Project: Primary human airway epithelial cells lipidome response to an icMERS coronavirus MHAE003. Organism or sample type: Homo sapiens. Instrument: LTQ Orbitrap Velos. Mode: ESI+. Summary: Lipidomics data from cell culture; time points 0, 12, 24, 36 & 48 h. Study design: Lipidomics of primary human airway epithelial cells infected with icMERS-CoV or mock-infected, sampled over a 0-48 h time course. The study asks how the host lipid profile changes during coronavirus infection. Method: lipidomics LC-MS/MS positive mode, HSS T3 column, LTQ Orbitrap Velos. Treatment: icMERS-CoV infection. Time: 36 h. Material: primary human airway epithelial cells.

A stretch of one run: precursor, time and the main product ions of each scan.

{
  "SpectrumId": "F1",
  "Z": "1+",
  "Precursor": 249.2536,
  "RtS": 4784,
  "msms": [[132.1574, 100], [192.2363, 4], [207.2311, 1]]
}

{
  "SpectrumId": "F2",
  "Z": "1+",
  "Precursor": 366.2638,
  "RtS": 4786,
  "msms": [[179.9164, 14], [191.2358, 7], [205.2603, 6], [233.2556, 6], [248.3018, 19], [249.7908, 8], [264.8448, 6], [268.3181, 19], [281.2248, 15], [282.2749, 16], [288.3433, 7], [296.6893, 6], [303.3132, 8], [306.3579, 60], [307.2998, 27], [308.3280, 32], [309.1836, 46], [310.1521, 17], [323.7413, 7], [324.3791, 21], [343.9493, 8], [349.3795, 100]]
}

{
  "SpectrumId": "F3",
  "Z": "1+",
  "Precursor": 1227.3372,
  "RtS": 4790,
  "msms": [[487.7214, 12], [594.9200, 13], [602.8901, 9], [637.8375, 8], [687.0281, 14], [740.7180, 8], [787.1375, 13], [831.9678, 8], [835.9148, 11], [975.0472, 9], [987.4218, 10], [1117.7180, 9], [1130.1221, 13], [1167.6442, 37], [1174.1428, 12], [1183.2417, 18], [1192.7303, 10], [1197.7181, 8], [1209.6844, 79], [1210.6956, 100], [1218.8024, 22], [1221.5659, 9]]
}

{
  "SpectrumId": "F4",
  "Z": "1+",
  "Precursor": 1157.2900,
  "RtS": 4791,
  "msms": [[604.0151, 18], [631.6869, 12], [749.7760, 23], [809.0018, 27], [816.8889, 30], [824.1394, 12], [908.2469, 19], [915.3206, 14], [974.4633, 26], [977.7238, 13], [999.3749, 15], [1042.4480, 27], [1045.3463, 18], [1066.1449, 16], [1076.1014, 16], [1097.5549, 18], [1113.3167, 20], [1119.8063, 12], [1121.4196, 15], [1122.4279, 19], [1139.4447, 100], [1140.3899, 77]]
}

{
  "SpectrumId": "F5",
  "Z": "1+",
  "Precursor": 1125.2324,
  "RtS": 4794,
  "msms": [[647.7048, 7], [735.9557, 6], [745.0607, 6], [761.9065, 9], [769.5099, 6], [798.0072, 9], [812.2350, 9], [815.4326, 12], [861.9508, 17], [896.2120, 6], [930.9808, 7], [981.4908, 13], [1030.6874, 6], [1063.2529, 5], [1065.1167, 8], [1066.4508, 18], [1075.7422, 9], [1081.7247, 9], [1090.4900, 27], [1106.9282, 5], [1107.8654, 100], [1108.6980, 16]]
}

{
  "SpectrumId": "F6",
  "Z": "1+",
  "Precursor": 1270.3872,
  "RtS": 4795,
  "msms": [[719.8120, 27], [729.0701, 16], [870.2361, 20], [877.1787, 15], [885.3120, 27], [893.4353, 22], [980.2346, 19], [1032.3243, 16], [1033.4944, 23], [1103.3688, 26], [1187.3031, 15], [1198.9877, 23], [1213.6963, 28], [1214.3190, 16], [1226.3744, 19], [1228.6033, 14], [1233.0370, 18], [1234.9012, 39], [1244.7131, 19], [1253.7008, 100], [1254.5696, 34], [1263.2258, 21]]
}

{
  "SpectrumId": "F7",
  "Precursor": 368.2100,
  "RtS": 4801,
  "msms": [[90.9658, 1], [132.1708, 100], [133.0956, 1], [175.1826, 1], [217.2275, 1], [241.1416, 2], [252.1915, 1], [270.3358, 2], [282.1862, 2], [283.1859, 5], [287.1878, 2], [308.3322, 9], [309.2847, 7], [310.1813, 7], [310.8632, 2], [326.1490, 2], [327.1244, 2], [341.2599, 1], [349.6998, 8], [351.3486, 11], [352.1024, 2], [352.8159, 2]]
}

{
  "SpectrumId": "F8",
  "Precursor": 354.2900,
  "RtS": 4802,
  "msms": [[103.1068, 100], [163.1656, 1], [175.1909, 75], [267.1647, 1], [269.0972, 1], [270.1816, 1], [294.3211, 2], [312.1579, 2], [318.1963, 1], [319.3643, 2], [335.4174, 3], [337.3878, 44]]
}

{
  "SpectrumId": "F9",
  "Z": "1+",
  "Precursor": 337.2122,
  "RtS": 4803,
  "msms": [[89.8809, 24], [139.0963, 23], [179.1177, 90], [180.0266, 20], [184.1105, 22], [196.0454, 21], [197.0963, 45], [201.2338, 40], [207.2595, 33], [208.9204, 50], [253.1994, 100], [255.1203, 21], [275.1441, 22], [293.2238, 33], [309.3814, 51], [310.0189, 22], [318.3733, 36]]
}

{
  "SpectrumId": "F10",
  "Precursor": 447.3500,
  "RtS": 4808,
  "msms": [[141.1194, 57], [141.8646, 2], [149.0914, 6], [235.2193, 11], [289.1801, 100], [307.2347, 43], [329.1977, 3], [343.2158, 3], [362.2813, 6], [363.3096, 5], [387.3868, 4], [388.7136, 6], [389.3719, 8], [391.4240, 2], [403.4161, 2], [405.3320, 2], [406.4353, 2], [411.5003, 5], [428.6820, 3], [429.5263, 33], [430.3412, 11], [431.3094, 42]]
}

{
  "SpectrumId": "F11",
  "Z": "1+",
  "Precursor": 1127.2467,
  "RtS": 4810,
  "msms": [[502.2761, 21], [663.8671, 39], [717.6857, 33], [878.2864, 20], [899.2693, 23], [906.2592, 26], [980.7827, 29], [1014.4762, 39], [1024.7610, 22], [1053.5223, 22], [1064.4131, 33], [1066.9352, 34], [1067.5554, 24], [1069.4230, 50], [1072.7441, 44], [1083.1617, 23], [1084.9207, 56], [1091.6134, 39], [1097.6926, 64], [1109.3065, 93], [1110.3881, 100], [1119.2123, 25]]
}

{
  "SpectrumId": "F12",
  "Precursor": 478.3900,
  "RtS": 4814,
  "msms": [[221.2770, 4], [226.8564, 4], [295.9514, 4], [309.3834, 4], [349.6610, 4], [352.4011, 3], [361.2184, 7], [364.7325, 4], [366.4268, 3], [393.3605, 18], [394.2255, 15], [415.4241, 7], [416.8311, 3], [419.7813, 18], [420.6999, 11], [421.5110, 7], [422.3890, 7], [432.8173, 5], [433.7656, 8], [441.8023, 4], [443.4864, 10], [460.6510, 100]]
}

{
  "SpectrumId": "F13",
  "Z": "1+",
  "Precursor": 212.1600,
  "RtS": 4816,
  "msms": [[61.9215, 6], [104.0428, 2], [107.9221, 1], [110.1065, 9], [111.1386, 4], [113.1367, 37], [113.9491, 13], [135.8235, 1], [141.0706, 10], [148.0275, 4], [150.1175, 4], [152.0966, 42], [154.1959, 100], [156.0536, 6], [168.0903, 9], [170.0861, 32], [171.2139, 3], [184.2032, 14], [189.9555, 2], [193.1768, 2], [194.2339, 73]]
}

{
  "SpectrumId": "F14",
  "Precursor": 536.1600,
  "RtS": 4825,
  "msms": [[149.0449, 36], [167.0554, 13], [221.0840, 9], [223.0635, 8], [239.0947, 6], [281.0512, 50], [299.0618, 100], [302.9082, 5], [320.9194, 9], [322.9156, 4], [341.0178, 7], [344.9763, 13], [358.8448, 5], [359.0283, 14], [415.0364, 56], [417.8571, 23], [433.8522, 3], [434.8610, 4], [451.8625, 9], [476.7586, 6], [476.8701, 62], [503.1068, 12]]
}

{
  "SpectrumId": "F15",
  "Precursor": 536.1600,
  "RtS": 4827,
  "msms": [[281.1309, 19], [282.2670, 1], [415.2126, 1], [417.9794, 1], [475.8153, 2], [476.9632, 6], [477.9272, 2], [478.5617, 1], [503.2589, 36], [517.6729, 7], [519.2304, 100], [527.4999, 1]]
}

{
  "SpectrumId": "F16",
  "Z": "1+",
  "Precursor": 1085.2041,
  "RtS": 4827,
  "msms": [[184.0731, 100], [185.0784, 13], [185.7958, 6], [194.8880, 6], [437.8390, 8], [544.8763, 6], [657.2099, 6], [738.0590, 6], [775.8464, 6], [897.5380, 6], [1085.2015, 26]]
}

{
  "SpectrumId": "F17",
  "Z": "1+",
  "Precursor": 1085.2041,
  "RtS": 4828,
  "msms": [[730.2782, 14], [746.2583, 20], [853.9452, 22], [949.5205, 21], [954.9961, 18], [956.4023, 17], [966.9948, 16], [1000.1139, 20], [1001.1981, 23], [1001.8794, 41], [1026.3462, 17], [1027.3363, 16], [1028.2959, 20], [1037.8361, 14], [1040.5500, 24], [1050.3593, 21], [1056.5295, 29], [1061.9022, 16], [1067.6995, 21], [1068.4271, 92], [1069.2354, 100], [1069.9857, 21]]
}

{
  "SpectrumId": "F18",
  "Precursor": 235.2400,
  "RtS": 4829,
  "msms": [[108.0921, 3], [121.1121, 2], [136.1567, 24], [138.1662, 100], [147.1499, 4], [150.1387, 1], [154.0273, 2], [157.1666, 1], [174.1548, 10], [175.1189, 31], [176.1262, 5], [178.2043, 93], [179.1198, 6], [190.2314, 1], [192.2243, 7], [193.1398, 55], [193.9631, 6], [199.2545, 1], [200.2582, 1], [201.9179, 3], [207.2356, 6], [217.2646, 56]]
}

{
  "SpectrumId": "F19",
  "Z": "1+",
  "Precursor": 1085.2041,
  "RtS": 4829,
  "msms": [[97.9347, 4], [103.8719, 4], [104.1068, 5], [124.9997, 7], [139.0622, 5], [149.8154, 4], [167.0790, 4], [184.0733, 100], [210.7571, 4], [271.7650, 4], [290.2120, 4], [320.2904, 5], [358.9658, 6], [383.2522, 4], [456.3572, 4], [502.2823, 5], [564.2757, 4], [718.6661, 4], [949.6389, 5], [976.2729, 5], [1072.3467, 4], [1085.1968, 27]]
}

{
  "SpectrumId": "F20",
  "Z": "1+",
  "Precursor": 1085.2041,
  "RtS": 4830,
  "msms": [[479.8662, 13], [605.7054, 18], [756.9044, 13], [772.9293, 14], [818.1946, 13], [923.0923, 13], [942.7140, 15], [955.3547, 20], [999.8936, 13], [1001.0770, 13], [1023.0452, 23], [1025.3424, 52], [1025.9515, 18], [1038.5668, 20], [1040.7510, 21], [1042.1700, 14], [1049.0411, 36], [1050.3134, 15], [1055.5406, 23], [1066.7994, 26], [1067.7225, 91], [1068.6917, 100]]
}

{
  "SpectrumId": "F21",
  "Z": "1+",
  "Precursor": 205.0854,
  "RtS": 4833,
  "msms": [[51.0420, 2], [66.0070, 4], [134.0934, 6], [144.9088, 23], [149.0968, 96], [163.1268, 100], [164.0507, 16], [196.8192, 2]]
}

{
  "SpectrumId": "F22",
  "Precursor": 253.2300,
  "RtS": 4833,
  "msms": [[138.1457, 100], [166.9615, 7], [169.0484, 4], [179.2005, 2], [193.2443, 14], [197.2293, 18], [207.2599, 5], [211.0515, 28], [237.2714, 6]]
}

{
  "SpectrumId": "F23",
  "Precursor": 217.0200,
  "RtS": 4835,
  "msms": [[98.9752, 1], [111.0443, 2], [114.0916, 1], [115.9246, 1], [130.9072, 1], [143.0706, 1], [155.0704, 7], [156.1019, 2], [157.0967, 1], [157.9349, 4], [158.0125, 3], [158.1169, 1], [158.9477, 9], [173.0807, 4], [174.1470, 1], [175.9444, 1], [175.9852, 1], [189.0913, 1], [193.9964, 1], [198.1857, 1], [199.0974, 1], [217.0181, 100]]
}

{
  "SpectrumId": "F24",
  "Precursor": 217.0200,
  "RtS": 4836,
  "msms": [[112.1475, 4], [114.1071, 2], [117.0993, 3], [124.0734, 2], [129.1207, 4], [137.1697, 2], [141.1322, 7], [142.0753, 2], [143.0061, 4], [157.1794, 100], [158.1363, 40], [158.9379, 14], [174.0311, 9], [175.1588, 13], [176.1869, 40], [183.2235, 4], [184.1886, 9], [189.1777, 9], [199.2383, 53], [200.1397, 38], [201.8904, 9], [213.0027, 3]]
}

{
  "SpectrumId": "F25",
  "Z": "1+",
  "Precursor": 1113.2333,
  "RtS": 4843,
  "msms": [[537.6261, 6], [557.0812, 8], [650.4840, 6], [699.7690, 6], [790.8811, 7], [824.3879, 7], [827.8604, 8], [829.2683, 12], [835.2241, 7], [837.8003, 8], [845.2601, 7], [869.9695, 6], [922.5347, 9], [945.2515, 6], [986.3394, 6], [1007.4048, 6], [1053.2142, 8], [1054.2896, 21], [1067.6357, 7], [1095.4253, 100], [1098.9421, 11], [1104.0303, 7]]
}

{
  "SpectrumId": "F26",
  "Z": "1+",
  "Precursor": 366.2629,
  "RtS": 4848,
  "msms": [[112.8876, 2], [152.1065, 4], [155.1945, 5], [166.1557, 2], [183.1029, 3], [224.1177, 4], [279.3430, 4], [281.2519, 6], [282.1275, 5], [282.8755, 4], [288.3346, 5], [306.3813, 22], [307.3087, 7], [308.3448, 14], [309.3261, 14], [323.2820, 2], [325.3117, 3], [340.2199, 2], [348.4008, 100], [350.3898, 3], [356.9820, 4]]
}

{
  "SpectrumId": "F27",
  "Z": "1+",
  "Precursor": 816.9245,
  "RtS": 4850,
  "msms": [[184.0733, 13], [185.0774, 1], [816.9264, 100]]
}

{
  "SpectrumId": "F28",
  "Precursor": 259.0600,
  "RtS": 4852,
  "msms": [[124.1123, 5], [129.0994, 11], [146.1414, 7], [157.1410, 7], [162.1349, 100], [163.0654, 11], [175.1887, 24], [182.2031, 3], [185.2049, 67], [185.9190, 5], [189.2090, 7], [200.2226, 38], [215.0609, 8], [226.0286, 20], [227.0231, 8], [227.8711, 9]]
}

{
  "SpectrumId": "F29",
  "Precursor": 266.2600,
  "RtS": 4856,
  "msms": [[128.1598, 2], [140.1843, 18], [141.1362, 3], [151.1906, 7], [180.2326, 100], [181.2061, 8], [189.0903, 1], [191.2336, 3], [192.1931, 1], [194.2351, 53], [195.1631, 7], [210.1322, 7], [237.2375, 1], [239.2716, 1], [248.2888, 18]]
}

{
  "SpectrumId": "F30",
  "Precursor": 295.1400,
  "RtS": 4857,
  "msms": [[100.0448, 42], [107.1196, 16], [155.1954, 37], [179.1582, 14], [186.1839, 14], [197.2073, 75], [207.9591, 17], [209.0106, 13], [222.0147, 17], [234.2676, 40], [236.2019, 28], [239.0264, 100], [239.7693, 20], [265.9574, 35], [279.1210, 16]]
}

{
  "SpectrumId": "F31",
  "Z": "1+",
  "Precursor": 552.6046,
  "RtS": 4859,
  "msms": [[496.4836, 8], [534.7935, 100], [535.8694, 52]]
}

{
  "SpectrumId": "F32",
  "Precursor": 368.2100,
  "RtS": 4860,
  "msms": [[115.0858, 13], [144.1839, 10], [171.9878, 9], [180.1663, 8], [218.2602, 9], [222.1785, 19], [253.3208, 22], [265.3058, 16], [281.1528, 11], [283.2148, 46], [284.2374, 30], [295.8001, 10], [304.6822, 15], [308.3072, 68], [310.2221, 51], [311.3801, 36], [324.3939, 20], [326.3657, 53], [346.8642, 8], [349.6691, 77], [351.3986, 100], [352.4263, 19]]
}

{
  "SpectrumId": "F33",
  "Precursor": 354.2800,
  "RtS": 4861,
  "msms": [[103.1108, 100], [118.1568, 27], [163.2120, 1], [175.1190, 72], [175.8303, 4], [267.1949, 2], [269.2385, 1], [270.1114, 2], [296.3471, 4], [310.3829, 1], [312.3170, 2], [318.3660, 2], [319.3503, 2], [334.9666, 2], [336.2777, 13], [337.2928, 49]]
}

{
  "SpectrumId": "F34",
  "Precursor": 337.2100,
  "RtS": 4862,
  "msms": [[163.1204, 4], [177.1936, 2], [196.1104, 2], [204.1815, 3], [210.1357, 5], [238.2853, 5], [251.3161, 2], [253.0594, 3], [274.3148, 2], [277.2299, 20], [279.3114, 20], [280.3392, 7], [309.2754, 2], [310.3435, 2], [319.3697, 100], [320.3425, 23], [321.3665, 2]]
}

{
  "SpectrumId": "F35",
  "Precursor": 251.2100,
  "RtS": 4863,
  "msms": [[98.1205, 6], [136.1501, 1], [148.9956, 2], [153.1837, 13], [154.1647, 100], [154.8308, 19], [166.1042, 1], [167.1231, 1], [169.1662, 1], [191.2226, 14], [192.2469, 6], [219.1642, 1]]
}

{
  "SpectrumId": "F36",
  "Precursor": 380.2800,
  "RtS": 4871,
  "msms": [[135.1797, 18], [139.1725, 24], [203.0844, 9], [237.1076, 17], [248.8132, 18], [255.0553, 17], [277.9172, 17], [278.7838, 11], [291.7379, 23], [295.0056, 72], [295.8426, 16], [299.0373, 18], [320.3946, 100], [321.2061, 45], [322.3831, 48], [323.2762, 54], [336.3773, 23], [338.3064, 42], [344.2430, 45], [361.6631, 29], [364.3009, 25], [372.7950, 16]]
}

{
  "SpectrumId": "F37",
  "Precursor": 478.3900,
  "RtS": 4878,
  "msms": [[178.9946, 7], [225.8438, 6], [282.1804, 6], [309.3647, 7], [347.3031, 8], [361.2338, 8], [380.4705, 6], [393.3161, 23], [394.1836, 13], [415.4485, 11], [416.3805, 6], [417.3242, 20], [418.4763, 32], [420.4868, 16], [431.4420, 7], [433.5070, 9], [435.3024, 6], [442.4183, 17], [443.3748, 7], [459.6573, 38], [460.5477, 100], [461.5347, 58]]
}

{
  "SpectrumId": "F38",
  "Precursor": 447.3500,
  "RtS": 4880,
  "msms": [[125.0658, 2], [141.1772, 73], [141.8580, 5], [149.1826, 5], [289.3163, 100], [290.3090, 3], [307.3165, 33], [343.3471, 3], [350.4309, 2], [362.2329, 7], [363.2488, 5], [376.1060, 4], [383.3170, 2], [389.4232, 9], [391.4590, 3], [397.9427, 2], [401.4143, 4], [403.4758, 4], [411.4284, 2], [412.2084, 2], [430.4546, 12], [431.3102, 52]]
}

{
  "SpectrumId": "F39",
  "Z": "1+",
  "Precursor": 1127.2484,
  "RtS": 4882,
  "msms": [[502.6852, 14], [522.1313, 17], [706.7291, 20], [768.6852, 12], [827.1414, 10], [893.1228, 14], [921.0361, 10], [925.2421, 9], [949.1188, 11], [966.1444, 17], [1039.5605, 16], [1043.2737, 17], [1068.1996, 14], [1080.0409, 8], [1082.4979, 10], [1086.7473, 11], [1097.0840, 9], [1100.2621, 16], [1109.8661, 12], [1110.6427, 100], [1111.3364, 25], [1112.3514, 12]]
}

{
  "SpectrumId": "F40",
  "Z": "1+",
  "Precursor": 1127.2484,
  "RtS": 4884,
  "msms": [[540.7943, 15], [565.7253, 12], [591.6259, 11], [664.6506, 17], [710.4028, 10], [788.4020, 10], [801.1921, 17], [811.7532, 14], [827.0297, 14], [843.1525, 13], [854.0177, 14], [871.9849, 23], [913.5909, 11], [965.2505, 24], [1003.0718, 15], [1021.6244, 12], [1025.3688, 11], [1091.7480, 35], [1097.1891, 13], [1097.9801, 12], [1109.5870, 100], [1110.3180, 52]]
}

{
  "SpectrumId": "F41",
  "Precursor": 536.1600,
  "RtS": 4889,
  "msms": [[149.0449, 34], [167.0554, 13], [221.0841, 9], [223.0634, 9], [239.0948, 6], [281.0512, 53], [299.0618, 100], [302.9083, 4], [320.9194, 9], [322.9141, 5], [341.0178, 7], [344.9766, 12], [358.8440, 5], [359.0285, 15], [415.0365, 51], [417.8571, 23], [433.8523, 3], [434.8602, 4], [451.8617, 7], [476.7575, 5], [476.8702, 58], [503.1067, 11]]
}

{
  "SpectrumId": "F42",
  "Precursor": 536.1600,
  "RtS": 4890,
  "msms": [[281.2080, 23], [297.2885, 1], [299.0038, 2], [418.1183, 2], [451.4160, 1], [476.2302, 3], [477.1975, 5], [478.3929, 2], [501.8398, 1], [503.2918, 33], [517.6037, 6], [519.2237, 100], [519.8976, 5]]
}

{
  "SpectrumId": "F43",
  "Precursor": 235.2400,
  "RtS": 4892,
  "msms": [[104.0919, 2], [121.1575, 2], [132.1412, 27], [132.8571, 5], [137.1366, 9], [138.1694, 100], [139.1546, 4], [143.1531, 2], [151.1905, 5], [152.1129, 2], [154.0136, 7], [157.0940, 3], [163.1456, 6], [175.1818, 46], [177.1347, 15], [187.9518, 2], [189.0703, 3], [192.2324, 8], [193.0973, 62], [200.2133, 2], [217.2255, 50], [218.2070, 16]]
}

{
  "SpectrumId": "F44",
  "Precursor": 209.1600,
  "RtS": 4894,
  "msms": [[103.1128, 1], [112.0748, 2], [133.1459, 2], [149.0815, 100], [149.9978, 7], [167.2076, 49], [168.1753, 5]]
}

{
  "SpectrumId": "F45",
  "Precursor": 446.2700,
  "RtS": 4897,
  "msms": [[156.0709, 2], [179.1639, 3], [260.2628, 3], [301.2030, 3], [315.3477, 4], [328.2327, 3], [342.1720, 3], [360.2277, 5], [361.2045, 6], [386.2349, 7], [387.2078, 3], [388.3571, 11], [389.3414, 3], [392.4131, 2], [398.4032, 3], [404.1612, 3], [411.3837, 7], [416.4709, 3], [429.4712, 22], [430.2482, 100], [431.1480, 3], [437.9852, 3]]
}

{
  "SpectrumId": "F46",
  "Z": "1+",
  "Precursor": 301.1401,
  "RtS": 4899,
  "msms": [[62.0451, 30], [125.1292, 47], [134.0454, 27], [154.0336, 28], [161.0006, 54], [179.1873, 87], [185.0880, 52], [200.2175, 82], [211.2425, 100], [211.8980, 44], [215.1471, 43], [218.1088, 74], [219.0731, 77], [238.0702, 73], [244.1428, 62], [246.0092, 34], [248.3130, 46], [255.3225, 62], [259.1502, 80], [269.3074, 39], [273.2967, 33], [284.2144, 34]]
}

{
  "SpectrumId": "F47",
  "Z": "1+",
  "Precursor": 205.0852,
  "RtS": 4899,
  "msms": [[148.1119, 100], [163.0131, 77], [187.1121, 28], [188.1436, 44]]
}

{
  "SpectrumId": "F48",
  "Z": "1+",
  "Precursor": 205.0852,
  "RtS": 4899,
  "msms": [[113.0734, 3], [119.0301, 9], [122.0907, 5], [147.1217, 8], [149.1644, 100], [163.1721, 50], [164.1753, 25], [170.0101, 12], [187.9231, 4]]
}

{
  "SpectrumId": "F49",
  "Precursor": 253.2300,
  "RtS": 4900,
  "msms": [[111.1078, 13], [119.1243, 4], [141.1750, 45], [143.8384, 5], [155.1654, 33], [158.8460, 3], [164.1360, 9], [172.0791, 3], [178.2215, 59], [196.9255, 46], [197.9090, 11], [211.0426, 100], [211.9146, 8], [218.7574, 5], [231.7641, 4], [237.0666, 12], [237.8420, 5]]
}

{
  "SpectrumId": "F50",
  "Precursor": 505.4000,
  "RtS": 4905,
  "msms": [[97.1015, 69], [107.9665, 53], [108.0444, 100], [109.1010, 67], [121.0279, 40], [123.1173, 97], [127.9317, 40], [129.9943, 37], [174.1285, 51], [184.9847, 69], [250.8992, 56], [343.1298, 71]]
}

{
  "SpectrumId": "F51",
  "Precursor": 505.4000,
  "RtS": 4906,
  "msms": [[174.1206, 10], [281.2892, 6], [317.2851, 4], [343.2751, 6], [357.3680, 8], [387.7346, 5], [420.2412, 31], [421.2417, 14], [422.3610, 6], [433.3708, 9], [443.7076, 7], [445.4665, 28], [447.5154, 22], [449.4022, 4], [450.9320, 5], [459.7327, 11], [462.4281, 9], [464.2936, 5], [469.9857, 13], [487.5960, 100], [488.4892, 29], [497.2038, 34]]
}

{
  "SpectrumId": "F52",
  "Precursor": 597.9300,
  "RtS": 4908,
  "msms": [[268.2743, 9], [309.2329, 12], [340.3992, 10], [365.2366, 11], [371.4211, 9], [467.4514, 9], [497.5427, 11], [513.2172, 78], [523.5848, 10], [524.5844, 10], [537.5215, 26], [538.2960, 29], [539.4924, 15], [540.3151, 11], [553.5941, 17], [561.6428, 20], [562.5844, 9], [563.6328, 13], [570.4967, 8], [579.6073, 88], [580.5675, 100], [581.6379, 80]]
}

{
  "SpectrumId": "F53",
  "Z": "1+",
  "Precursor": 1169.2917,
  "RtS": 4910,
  "msms": [[407.4935, 27], [550.8574, 36], [809.2448, 57], [920.2434, 25], [942.6338, 52], [1021.2307, 32], [1042.9060, 65], [1067.7549, 25], [1078.9412, 32], [1082.5336, 30], [1112.0347, 32], [1112.9819, 24], [1116.4064, 24], [1124.5779, 54], [1125.5789, 38], [1130.4567, 73], [1134.5206, 71], [1141.3397, 33], [1149.3319, 46], [1152.2054, 100], [1152.8145, 38], [1153.4459, 59]]
}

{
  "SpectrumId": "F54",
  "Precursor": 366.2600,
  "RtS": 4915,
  "msms": [[95.0859, 33], [126.1112, 28], [154.1201, 100], [156.1528, 25], [182.8315, 24], [197.0071, 31], [227.8866, 24], [237.1010, 25], [238.2402, 24], [268.2968, 34], [323.9201, 25], [348.1917, 34], [361.3234, 25]]
}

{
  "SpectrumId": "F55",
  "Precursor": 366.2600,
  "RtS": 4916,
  "msms": [[142.1747, 18], [164.7980, 23], [196.8105, 27], [238.2726, 14], [269.2910, 12], [277.2172, 46], [278.2673, 15], [280.2386, 21], [290.3079, 17], [304.3646, 24], [307.3818, 78], [308.3169, 100], [309.3297, 43], [322.3306, 30], [324.4003, 61], [330.3925, 21], [347.8355, 54]]
}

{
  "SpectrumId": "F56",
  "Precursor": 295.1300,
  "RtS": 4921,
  "msms": [[121.1362, 1], [123.1532, 2], [156.0542, 2], [165.2045, 2], [178.2196, 5], [183.2348, 8], [196.2375, 29], [210.2590, 2], [221.1946, 1], [235.2494, 12], [238.2778, 100], [238.9562, 8], [249.2115, 3], [249.9473, 2], [253.2887, 11], [254.1301, 2], [264.0934, 2], [277.2925, 66], [278.3074, 33]]
}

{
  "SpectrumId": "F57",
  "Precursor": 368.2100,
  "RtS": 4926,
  "msms": [[90.0725, 6], [133.1212, 5], [209.1119, 7], [249.1685, 3], [280.2578, 5], [283.2653, 7], [286.1415, 5], [290.2695, 4], [291.3553, 4], [294.2903, 4], [295.9148, 11], [306.3605, 4], [307.3217, 6], [308.2568, 42], [310.2834, 16], [314.3311, 4], [322.3848, 13], [324.1996, 8], [326.0738, 3], [350.4176, 100], [351.4358, 46], [358.6546, 7]]
}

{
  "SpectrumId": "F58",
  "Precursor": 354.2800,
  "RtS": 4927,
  "msms": [[103.1090, 100], [118.1579, 27], [175.2119, 66], [175.8738, 2], [269.2266, 1], [270.2086, 1], [294.3292, 3], [295.1827, 1], [296.3649, 1], [312.2141, 3], [319.3211, 1], [337.3665, 44]]
}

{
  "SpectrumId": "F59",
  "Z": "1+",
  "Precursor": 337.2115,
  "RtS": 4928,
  "msms": [[111.0405, 3], [123.0835, 5], [148.0388, 4], [150.1952, 3], [153.1617, 2], [179.2064, 14], [241.1317, 8], [247.3073, 3], [249.2378, 5], [253.1645, 8], [259.1359, 3], [263.2534, 3], [274.3098, 2], [276.1571, 3], [277.2605, 27], [279.2585, 21], [280.3522, 11], [293.1868, 3], [302.2649, 2], [304.3513, 3], [309.3291, 9], [319.3573, 100]]
}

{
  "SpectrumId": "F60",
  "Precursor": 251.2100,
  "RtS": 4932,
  "msms": [[98.0705, 3], [123.1509, 2], [124.1640, 17], [140.1696, 3], [154.1884, 100], [155.1955, 1], [166.1690, 1], [169.1944, 2], [175.2034, 6], [178.1619, 2], [180.1698, 11], [187.2390, 1], [191.2030, 15], [209.1622, 7], [210.0879, 1], [223.2624, 1], [233.2639, 37], [234.2584, 17]]
}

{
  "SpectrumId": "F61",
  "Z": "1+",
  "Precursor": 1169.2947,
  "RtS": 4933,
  "msms": [[328.0987, 25], [431.9148, 21], [573.7170, 28], [603.7716, 27], [608.1291, 16], [640.2727, 25], [696.6974, 18], [761.8231, 16], [772.4492, 17], [789.9656, 16], [834.7760, 23], [966.2325, 21], [976.1105, 37], [985.4635, 25], [1028.9143, 18], [1080.4047, 41], [1094.3352, 16], [1104.3149, 32], [1124.9858, 19], [1151.1643, 41], [1151.8113, 100], [1152.7654, 44]]
}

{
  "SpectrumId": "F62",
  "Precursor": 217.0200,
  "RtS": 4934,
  "msms": [[110.9489, 6], [114.0581, 3], [134.9417, 9], [143.0898, 9], [149.1192, 15], [158.1873, 100], [159.2095, 25], [171.0609, 9], [174.2005, 13], [176.2201, 40], [185.2074, 7], [200.2467, 8]]
}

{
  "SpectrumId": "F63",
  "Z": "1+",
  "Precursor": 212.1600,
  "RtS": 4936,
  "msms": [[72.0890, 1], [108.0889, 6], [114.0732, 9], [126.1235, 28], [127.0900, 7], [139.1329, 39], [140.1787, 79], [141.0589, 8], [142.1701, 3], [150.1490, 1], [154.1914, 100], [155.1901, 83], [155.8721, 2], [166.1640, 3], [168.1008, 2], [169.1608, 11], [170.2094, 8], [195.9388, 1], [206.1744, 2]]
}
